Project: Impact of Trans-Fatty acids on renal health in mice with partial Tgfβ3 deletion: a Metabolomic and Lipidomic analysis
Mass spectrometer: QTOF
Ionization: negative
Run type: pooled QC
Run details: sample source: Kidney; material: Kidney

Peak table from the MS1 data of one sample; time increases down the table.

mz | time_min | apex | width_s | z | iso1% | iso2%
910.478 | 12.56 | 1.0e3 | 26 | 1 | 62 | -
828.480 | 12.56 | 9.6e2 | 24 | - | - | -
867.519 | 12.58 | 3.1e3 | 33 | - | - | -
960.475 | 12.58 | 2.9e3 | 25 | 1 | 67 | 27
689.551 | 12.58 | 2.3e3 | 25 | - | - | -
861.544 | 12.58 | 1.7e3 | 28 | - | - | -
806.531 | 12.58 | 1.4e3 | 46 | - | - | -
1081.483 | 12.58 | 1.3e3 | 27 | - | - | -
916.481 | 12.58 | 1.2e3 | 25 | - | - | -
890.491 | 12.58 | 1.0e3 | 33 | - | - | -
906.536 | 12.58 | 9.9e2 | 33 | - | - | -
906.111 | 12.60 | 3.4e3 | 117 | 1 | 43 | -
780.517 | 12.60 | 2.6e3 | 16 | 1 | 50 | -
982.457 | 12.60 | 1.6e3 | 28 | - | - | -
859.111 | 12.60 | 1.0e3 | 105 | - | - | -
294.994 | 12.61 | 3.5e3 | 242 | - | - | -
901.121 | 12.61 | 1.3e3 | 136 | - | - | -
897.492 | 12.61 | 1.2e3 | 35 | - | - | -
1020.516 | 12.61 | 1.1e3 | 32 | - | - | -
858.114 | 12.61 | 1.1e3 | 117 | - | - | -
1050.444 | 12.61 | 9.7e2 | 36 | 1 | 104 | -
606.039 | 12.63 | 2.8e3 | 251 | - | - | -
983.462 | 12.63 | 1.6e3 | 31 | - | - | -
862.546 | 12.63 | 1.0e3 | 38 | - | - | -
935.499 | 12.63 | 9.2e2 | 24 | - | - | -
891.119 | 12.66 | 1.4e3 | 149 | - | - | -
889.498 | 12.66 | 1.1e3 | 35 | - | - | -
1087.499 | 12.66 | 9.8e2 | 40 | - | - | -
981.940 | 12.70 | 1.4e3 | 439 | - | - | -
761.495 | 12.71 | 3.9e3 | 26 | - | - | -
804.480 | 12.71 | 2.3e3 | 23 | - | - | -
681.059 | 12.71 | 1.4e3 | 255 | - | - | -
834.515 | 12.71 | 1.0e3 | 36 | - | - | -
244.974 | 12.71 | 9.4e2 | 27 | - | - | -
843.516 | 12.78 | 2.3e3 | 33 | - | - | -
807.507 | 12.78 | 2.3e3 | 34 | - | - | -
393.173 | 12.78 | 9.0e2 | 7 | - | - | -
805.515 | 12.81 | 1.4e3 | 24 | - | - | -
808.511 | 12.83 | 1.4e3 | 31 | - | - | -
822.538 | 12.85 | 2.0e3 | 16 | 1 | 52 | -
